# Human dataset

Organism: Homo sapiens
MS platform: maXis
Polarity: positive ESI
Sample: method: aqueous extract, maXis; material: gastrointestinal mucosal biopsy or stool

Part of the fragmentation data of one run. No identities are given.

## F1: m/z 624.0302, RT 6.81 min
475.9910 41
477.9871 73
540.0041 163
558.0151 53
622.0289 999

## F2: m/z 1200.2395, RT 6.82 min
110.0209 211
110.0684 190
120.0798 424
129.1039 999
130.0645 192
136.0750 464
138.0573 219
155.1242 202
157.0927 186
159.0889 287
185.1314 204
197.1302 221
200.1045 289
201.0819 337
208.1162 200
211.1432 196
213.0867 196
227.0776 196
244.0973 546
246.1093 217
258.0995 230
284.1254 190
312.1593 225
326.1324 207
374.1524 183
466.1737 202
470.2792 181
489.2049 202
536.9649 200
555.2522 223
599.3113 247
622.0088 217
692.5644 226
757.3504 192
760.6580 183
833.7971 259

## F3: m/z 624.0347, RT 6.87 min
393.9719 54
477.9903 63
540.0059 185
558.0170 55
622.0292 999

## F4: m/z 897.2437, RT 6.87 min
110.0722 567
120.0794 632
128.0676 155
129.0674 232
129.1030 999
130.0621 276
136.0744 469
139.0842 167
143.0759 149
157.1320 178
159.0899 471
159.1139 169
173.1265 363
183.1431 160
187.0698 171
187.0993 188
193.1018 171
197.1260 154
199.1420 203
202.0807 171
209.0997 173
209.1390 154
213.0907 161
215.1410 199
217.1293 149
226.1100 190
228.1361 240
274.1400 160
298.1443 264
301.1503 218
317.1430 164
357.1797 220
427.2131 195
444.2705 240
534.2955 189
774.3973 168

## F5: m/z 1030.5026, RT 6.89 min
104.0531 195
110.0732 152
120.0809 570
129.1043 213
130.0663 152
136.0754 156
147.1152 184
159.0912 999
160.0942 152
200.1054 143
216.0979 155
230.1185 151
245.0947 543
246.1818 194
344.1660 350
345.1780 150
347.2282 465
348.2352 145
355.1221 160
458.2588 209
475.2847 537
476.2921 158
539.2746 173
542.2247 240
560.2490 210
574.3574 283
575.3618 150
667.3349 329
667.8291 151
668.3464 152
707.3080 210
708.3113 223
737.4122 203
738.4224 147
741.3728 165
866.4712 150

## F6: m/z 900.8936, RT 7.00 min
110.0712 632
115.0519 197
120.0801 678
126.0621 196
129.1026 999
130.0634 192
132.0815 202
157.0977 236
159.0876 210
173.1303 261
183.1499 329
187.1051 251
199.0727 238
199.1046 200
201.0786 184
213.0810 220
216.1322 178
225.1281 179
227.1020 262
228.1075 178
242.1489 205
260.1437 205
270.1811 192
300.1177 181
300.1941 189
340.1946 191
360.1858 183
385.2089 189
414.1888 183
485.1919 179
574.3026 189
630.2949 189
772.9748 217
812.4159 210
881.5012 222
887.4500 187

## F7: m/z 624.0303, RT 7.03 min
393.9684 45
455.9861 44
475.9904 58
477.9869 82
540.0042 190
558.0148 58
622.0270 999
624.0244 40

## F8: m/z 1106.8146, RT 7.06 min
101.0683 362
120.0819 999
129.1023 803
136.0770 647
155.0819 438
157.0970 341
159.0904 803
169.0956 354
169.1360 510
183.1112 479
185.1281 535
187.0721 601
200.1421 504
201.1205 420
203.0847 331
213.0886 367
215.1378 395
216.0946 349
227.0765 395
229.0800 550
231.0964 329
244.0951 680
274.1222 347
286.1291 431
302.1024 400
357.1315 352
358.1889 334
427.1819 418
461.2588 347
470.2289 560
573.3247 334
726.3999 400
764.9420 362
768.3887 367
808.9239 443
893.9886 362

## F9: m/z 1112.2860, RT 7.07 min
120.0814 748
129.1004 629
133.0572 219
136.0725 415
159.0813 211
198.0893 248
199.1082 424
201.0810 241
216.0982 284
217.1370 247
227.0674 229
229.0809 349
233.0974 250
235.1067 308
244.0897 999
245.0886 309
246.1102 648
249.1215 418
259.0904 247
263.0961 235
265.1207 226
278.1122 227
313.1103 285
322.1462 239
343.1541 323
357.1402 965
377.1752 242
381.1810 213
391.1451 226
423.1779 238
453.1818 214
470.2095 407
488.2111 266
528.2142 251
534.2419 241
694.3303 220

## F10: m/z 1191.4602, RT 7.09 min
102.0557 309
110.0728 356
120.0793 802
121.0818 282
129.1019 779
136.0772 669
142.0635 259
143.1157 301
159.0921 999
181.0579 247
181.1026 305
186.1223 276
199.1090 338
213.0894 255
217.0792 265
219.1467 303
226.1525 348
227.0690 245
227.1028 305
228.1337 247
229.0870 431
244.0910 626
246.1099 300
249.1649 282
280.1329 245
286.1261 247
293.1085 247
301.1486 410
326.1675 267
357.1429 437
357.1843 348
358.1798 261
392.1826 301
399.1973 307
486.2235 315
488.2033 245

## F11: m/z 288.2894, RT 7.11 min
98.9748 99
106.0864 286
107.0909 107
109.0390 123
113.9692 94
121.0031 138
123.1047 95
132.9748 109
133.1009 87
134.9787 104
135.0827 92
135.1127 95
143.0851 90
152.9433 111
154.0712 114
154.9893 147
159.0579 99
159.9943 95
160.9638 97
161.8881 95
174.0981 99
177.1326 123
179.9133 90
183.1135 107
183.8944 87
187.0074 85
191.9432 102
201.8638 92
207.0337 85
216.8693 85
217.1270 109
227.9914 104
237.9084 87
238.8352 102
242.2591 205
288.2931 999

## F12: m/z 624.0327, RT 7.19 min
393.9684 48
475.9927 46
477.9884 70
540.0046 160
558.0173 52
622.0290 999

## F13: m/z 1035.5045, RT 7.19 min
104.0505 279
110.0726 240
120.0822 543
121.0830 337
129.1030 495
136.0756 538
155.0829 199
159.0917 999
201.0900 191
203.1154 203
212.1053 267
213.0895 187
215.0981 182
217.0784 192
226.1096 235
229.1168 211
245.0956 255
273.1136 237
284.1546 184
296.0891 209
300.1291 191
325.1923 201
341.1381 187
344.1676 225
347.2268 221
371.2369 184
390.1983 231
475.2924 310
507.2451 277
538.7552 184
539.2869 187
579.7266 185
668.3450 245
740.8517 184
741.3640 196
774.4182 213

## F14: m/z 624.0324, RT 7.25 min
475.9935 45
477.9908 64
540.0059 144
558.0158 50
622.0289 999

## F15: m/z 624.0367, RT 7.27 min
393.9717 56
413.9766 41
455.9897 48
475.9929 46
477.9888 73
540.0059 167
558.0159 66
622.0295 999

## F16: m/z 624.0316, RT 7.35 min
393.9716 57
475.9942 45
477.9874 74
540.0065 162
558.0175 53
622.0300 999

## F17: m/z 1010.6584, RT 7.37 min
102.0566 236
120.0803 880
129.1015 449
136.0767 999
157.1328 250
171.1105 291
183.1141 200
183.1485 595
201.0697 225
204.1355 501
211.1422 318
217.0643 367
239.1513 229
242.1495 351
244.0914 513
249.1668 198
278.1111 326
280.1239 212
284.1964 502
298.1046 365
314.1183 482
315.1272 542
326.1702 613
346.1750 221
353.1914 197
407.1596 307
429.1774 413
454.2317 225
478.1909 264
525.2626 203
539.3541 200
591.2735 236
631.3506 425
638.3619 246
741.3392 234
794.4029 568

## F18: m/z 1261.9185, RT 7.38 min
110.0722 232
120.0816 647
129.1016 545
136.0745 569
183.1489 250
204.1348 608
221.1245 208
244.0949 363
284.1972 302
286.1188 215
298.2170 218
313.1870 338
314.1169 595
315.1293 358
326.1703 999
428.2094 335
454.2237 555
454.3040 205
478.1966 205
507.2488 222
525.2689 250
557.2379 228
631.3376 583
638.3348 322
638.3704 270
741.3164 577
742.3284 251
743.3409 216
794.3976 581
907.4935 470
908.4980 208
909.4853 215
1020.5778 389
1021.5947 359
1091.5986 415
1092.6021 254

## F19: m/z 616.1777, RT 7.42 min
120.0777 23
129.0995 26
131.9612 24
136.0653 34
152.0595 24
168.8765 25
206.0509 24
209.9785 28
261.0377 29
265.9939 32
285.8713 24
321.0547 25
329.8364 24
336.9463 34
373.7408 27
390.9934 24
392.3900 25
401.8491 29
416.1880 24
459.1145 24
498.1343 60
527.9835 24
540.0147 25
543.1295 29
555.1701 89
556.1738 53
557.1618 327
557.2581 30
557.9996 25
558.1624 189
559.1647 36
585.5949 27
598.1711 30
614.0326 24
614.1846 115
616.1755 999

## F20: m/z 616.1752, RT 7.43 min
152.0557 29
175.1277 25
233.0767 42
297.1518 26
318.8326 25
354.6952 24
498.1468 85
499.1604 26
544.1479 29
555.1609 48
557.1624 597
558.1635 225
559.1624 55
571.9041 24
576.0281 24
614.1737 96
616.1754 999

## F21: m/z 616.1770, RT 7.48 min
498.1481 50
499.1596 29
543.1429 25
555.1614 71
557.1630 540
558.1647 189
559.1671 43
614.1801 95
616.1752 999

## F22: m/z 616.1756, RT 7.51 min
498.1506 70
499.1517 24
555.1711 53
557.1649 595
558.1675 200
559.1697 63
614.1780 83
616.1766 999

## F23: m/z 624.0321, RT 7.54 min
393.9713 55
455.9882 47
475.9932 42
477.9904 76
540.0052 177
558.0178 50
622.0303 999

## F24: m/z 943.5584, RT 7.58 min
110.0742 433
120.0810 999
129.1021 863
130.0632 353
136.0768 657
138.0567 326
183.1495 347
186.0685 320
186.0912 312
197.1284 275
201.1276 326
217.1352 283
226.1132 358
228.1414 331
244.0901 289
244.1430 291
248.1366 312
259.0998 320
261.1490 307
274.1089 347
279.1195 299
330.1541 291
339.2073 294
340.1794 334
457.1701 278
469.2122 329
614.3257 283
629.3733 289
662.3275 278
678.3478 286
685.4104 331
716.4325 369
765.3918 278
792.7416 305
805.4303 283
824.0330 297

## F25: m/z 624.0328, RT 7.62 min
393.9725 49
475.9949 40
477.9901 71
540.0065 153
558.0159 60
622.0299 999

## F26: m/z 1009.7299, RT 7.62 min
101.0723 398
110.0696 234
115.0562 236
120.0792 552
129.1023 619
132.0804 285
136.0748 999
138.0564 393
159.0927 254
171.1076 250
183.1085 245
183.1520 557
186.0755 225
201.1284 225
204.1340 610
217.0615 559
235.1408 308
239.1430 227
242.1467 275
244.0922 375
258.1099 317
278.1141 227
293.1111 243
313.2259 262
314.1177 386
326.1735 821
428.2264 280
429.2051 252
454.2397 238
517.2946 248
585.2681 268
591.2670 262
638.3442 245
794.4023 321
795.4017 266
907.4761 262

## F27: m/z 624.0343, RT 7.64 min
393.9712 61
475.9900 44
477.9879 75
540.0048 198
558.0153 71
622.0294 999

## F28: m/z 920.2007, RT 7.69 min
104.0506 200
110.0734 321
120.0800 781
129.0696 249
129.1016 999
136.0737 728
157.1328 241
159.0888 193
171.1137 276
183.1495 445
186.1299 298
195.1129 247
199.1810 186
211.1469 211
215.1359 225
226.1209 222
227.1743 194
230.1098 250
235.1448 268
242.1459 218
243.1320 196
244.0914 296
277.1658 188
278.1222 196
313.1823 244
315.1290 196
326.1711 236
400.2134 194
454.2240 233
612.3786 202
678.3293 196
794.3970 224
795.3939 285
795.4161 285
907.4510 260
907.5160 221

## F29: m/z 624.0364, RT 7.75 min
393.9731 44
475.9951 48
477.9883 79
540.0054 186
558.0148 67
622.0292 999

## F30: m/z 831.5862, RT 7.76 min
102.0489 292
110.0708 431
120.0811 524
129.1045 881
136.0746 999
139.0869 374
159.0915 407
172.1210 328
173.1333 494
183.1487 300
185.1312 330
186.1283 339
197.1335 401
198.0852 333
199.0755 434
211.1492 319
212.1056 339
213.0863 358
215.1390 303
216.0969 551
217.0782 295
226.1150 393
233.1234 309
240.1354 390
242.1496 347
243.1391 371
244.1302 309
259.1050 358
277.1142 347
356.1378 322
444.2132 349
456.2233 322
500.2358 298
515.2942 319
594.3048 298
716.9639 399
